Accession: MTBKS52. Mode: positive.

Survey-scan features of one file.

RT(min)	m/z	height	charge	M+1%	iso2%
17.78	642.599	3.2e1	-	-	-
17.78	430.920	2.9e1	-	-	-
17.78	339.352	1.4e1	-	-	-
17.78	540.542	2.9e1	-	-	-
17.79	676.684	3.4e1	-	-	-
17.79	686.660	2.1e1	-	-	-
17.80	649.647	2.0e1	-	-	-
17.82	103.509	3.8e1	-	-	-
17.82	224.995	3.3e1	-	-	-
17.83	439.807	2.3e1	-	-	-
17.83	479.716	2.1e1	-	-	-
17.83	108.964	2.1e1	-	-	-
17.84	201.013	2.7e1	-	-	-
17.84	199.989	2.7e1	-	-	-
17.85	158.004	2.6e1	-	-	-
17.86	434.723	2.6e1	-	-	-
17.87	446.724	3.2e1	-	-	-
17.87	487.737	3.0e1	-	-	-
17.87	354.842	2.7e1	-	-	-
17.88	353.842	3.5e1	-	-	-
17.89	133.932	3.8e1	-	-	-
17.89	126.966	2.9e1	-	-	-
17.89	426.766	1.6e1	-	-	-
17.89	139.923	1.5e1	-	-	-
17.89	174.956	3.8e1	-	-	-
17.89	143.960	3.2e1	-	-	-
17.89	291.862	1.5e1	-	-	-
17.90	420.799	3.3e1	-	-	-
17.90	137.991	2.3e1	-	-	-
17.90	253.844	1.3e1	-	-	-
17.90	463.703	1.1e1	-	-	-
17.91	163.999	2.8e1	-	-	-
17.92	124.958	1.3e1	-	-	-
17.92	148.472	1.2e1	-	-	-
17.93	110.522	3.6e1	-	-	-
17.93	184.986	3.4e1	-	-	-
17.93	117.937	2.7e1	-	-	-
17.93	163.992	2.3e1	-	-	-
17.93	180.990	1.8e1	-	-	-
17.93	404.803	1.2e1	-	-	-
17.93	130.008	8.4e0	-	-	-
17.94	176.972	1.6e1	-	-	-
17.94	100.011	1.0e1	-	-	-
17.95	512.824	3.6e1	-	-	-
17.95	144.985	3.3e1	-	-	-
17.95	406.800	2.4e1	-	-	-
17.95	523.722	1.5e1	-	-	-
17.95	508.712	8.1e0	-	-	-
17.95	463.722	7.1e0	-	-	-
17.95	467.804	5.1e0	-	-	-
17.95	381.786	4.8e0	-	-	-
17.96	235.873	8.1e0	-	-	-
17.97	155.989	2.2e1	-	-	-
17.97	153.984	2.0e1	-	-	-
17.97	380.804	1.2e1	-	-	-
17.97	217.870	1.2e1	-	-	-
17.98	201.005	2.6e1	-	-	-
17.98	127.459	1.2e1	-	-	-
17.98	103.957	1.1e1	-	-	-
17.98	225.886	5.1e0	-	-	-
17.99	139.995	2.2e1	-	-	-
17.99	288.898	2.0e1	-	-	-
17.99	238.378	1.3e1	-	-	-
17.99	494.814	3.1e1	-	-	-
17.99	247.874	2.2e1	-	-	-
17.99	136.464	1.6e1	-	-	-
17.99	148.476	1.4e1	-	-	-
17.99	153.957	1.4e1	-	-	-
17.99	153.008	1.3e1	-	-	-
17.99	111.523	1.2e1	-	-	-
17.99	185.919	1.0e1	-	-	-
17.99	488.719	7.1e0	-	-	-
18.00	285.892	2.7e1	-	-	-
18.00	295.885	1.9e1	-	-	-
18.00	185.927	1.2e1	-	-	-
18.01	201.003	2.3e1	-	-	-
18.01	131.976	2.3e1	-	-	-
18.02	129.955	1.5e1	-	-	-
18.02	125.470	9.1e0	-	-	-
18.02	550.632	4.1e0	-	-	-
18.03	318.798	3.0e1	-	-	-
18.03	140.993	1.5e1	-	-	-
18.04	260.877	3.0e1	-	-	-
18.04	184.986	2.7e1	-	-	-
18.05	145.937	3.1e1	-	-	-
18.05	110.520	2.6e1	-	-	-
18.05	149.957	2.7e1	-	-	-
18.05	127.457	1.3e1	-	-	-
18.05	422.833	4.1e0	-	-	-
18.05	100.936	4.1e0	-	-	-
18.06	256.895	3.1e1	-	-	-
18.06	406.795	2.3e1	-	-	-
18.06	180.988	1.6e1	-	-	-
18.06	141.002	1.5e1	-	-	-
18.06	492.737	7.1e0	-	-	-
18.07	171.999	3.8e1	-	-	-
18.07	193.927	8.1e0	-	-	-
18.07	122.976	4.1e0	-	-	-
18.08	509.725	3.0e1	-	-	-
18.08	480.717	3.0e1	-	-	-
18.08	230.887	1.6e1	-	-	-
18.08	141.895	9.5e0	-	-	-
18.08	111.530	9.1e0	-	-	-
18.08	237.885	6.1e0	-	-	-
18.09	100.509	1.9e1	-	-	-
18.09	127.974	8.4e0	-	-	-
18.10	115.972	3.9e1	-	-	-
18.10	169.987	2.9e1	-	-	-
18.10	176.975	1.3e1	-	-	-
18.10	277.887	1.0e1	-	-	-
18.10	109.026	1.1e1	-	-	-
18.11	276.899	2.6e1	-	-	-
18.11	125.979	7.9e0	-	-	-
18.11	185.982	6.1e0	-	-	-
18.11	139.027	4.0e0	-	-	-
18.12	112.960	3.1e1	-	-	-
18.12	288.895	1.4e1	-	-	-
18.13	112.018	1.7e1	-	-	-
18.13	158.003	9.5e0	-	-	-
18.13	398.766	9.1e0	-	-	-
18.14	509.715	2.5e1	-	-	-
18.14	285.898	1.9e1	-	-	-
18.14	124.959	7.1e0	-	-	-
18.14	714.559	5.1e0	-	-	-
18.15	145.937	3.9e1	-	-	-
18.15	263.875	3.2e1	-	-	-
18.15	412.742	5.1e0	-	-	-
18.15	204.970	4.1e0	-	-	-
18.16	165.450	6.1e0	-	-	-
18.16	275.890	2.2e1	-	-	-
18.17	481.729	1.1e1	-	-	-
18.18	365.791	1.2e1	-	-	-
18.18	597.655	9.1e0	-	-	-
18.19	291.862	1.3e1	-	-	-
18.19	100.015	5.1e0	-	-	-
18.20	149.955	1.7e1	-	-	-
18.21	148.976	5.1e0	-	-	-
18.21	142.660	3.0e0	-	-	-
18.22	510.833	4.1e0	-	-	-
18.22	143.050	4.1e0	-	-	-
18.22	173.004	3.0e0	-	-	-
18.24	453.792	2.4e1	-	-	-
18.24	261.880	8.1e0	-	-	-
18.24	146.979	5.1e0	-	-	-
18.24	165.443	4.7e0	-	-	-
18.25	276.910	1.5e1	-	-	-
18.25	130.011	5.1e0	-	-	-
18.25	575.628	3.0e0	-	-	-
18.26	151.956	7.3e0	-	-	-
18.26	218.876	7.1e0	-	-	-
18.26	296.894	3.0e0	-	-	-
18.27	259.887	2.3e1	-	-	-
18.27	145.938	3.4e1	-	-	-
18.27	400.800	3.0e0	-	-	-
18.29	193.927	1.9e1	-	-	-
18.31	111.970	3.0e1	-	-	-
18.31	293.837	6.1e0	-	-	-
18.32	363.795	2.1e1	-	-	-
18.32	112.956	1.8e1	-	-	-
18.32	131.934	7.1e0	-	-	-
18.32	318.784	7.1e0	-	-	-
18.32	125.968	6.1e0	-	-	-
18.32	409.792	5.1e0	-	-	-
18.33	287.898	3.2e1	-	-	-
18.33	117.938	3.0e1	-	-	-
18.34	155.003	2.2e1	-	-	-
18.34	254.868	6.1e0	-	-	-
18.35	414.746	6.1e0	-	-	-
18.35	208.944	3.0e0	-	-	-
18.37	163.946	1.1e1	-	-	-
18.37	114.472	2.0e0	-	-	-
18.38	511.708	4.1e0	-	-	-
18.38	100.506	1.0e1	-	-	-
18.38	185.989	5.5e0	-	-	-
18.39	303.885	1.4e1	-	-	-
18.39	124.952	6.1e0	-	-	-
18.40	408.792	2.8e1	-	-	-
18.40	276.904	1.3e1	-	-	-
18.40	149.951	8.1e0	-	-	-
18.40	102.017	4.1e0	-	-	-
18.41	102.096	5.1e0	-	-	-
18.42	184.990	1.2e1	-	-	-
18.42	158.008	8.1e0	-	-	-
18.43	182.989	3.0e1	-	-	-
18.43	110.017	1.2e1	-	-	-
18.43	339.858	4.1e0	-	-	-
18.43	106.999	3.0e0	-	-	-
18.44	159.970	3.0e1	-	-	-
18.45	112.961	1.6e1	-	-	-
18.46	135.949	1.1e1	-	-	-
18.46	100.930	6.1e0	-	-	-
18.47	117.937	2.5e1	-	-	-
18.47	101.974	4.1e0	-	-	-
18.49	236.947	7.1e0	-	-	-
18.49	131.934	6.1e0	-	-	-
18.50	195.924	7.1e0	-	-	-
18.50	242.895	5.6e0	-	-	-
18.53	114.971	2.0e1	-	-	-
18.53	107.948	1.3e1	-	-	-
18.53	130.011	3.0e0	-	-	-
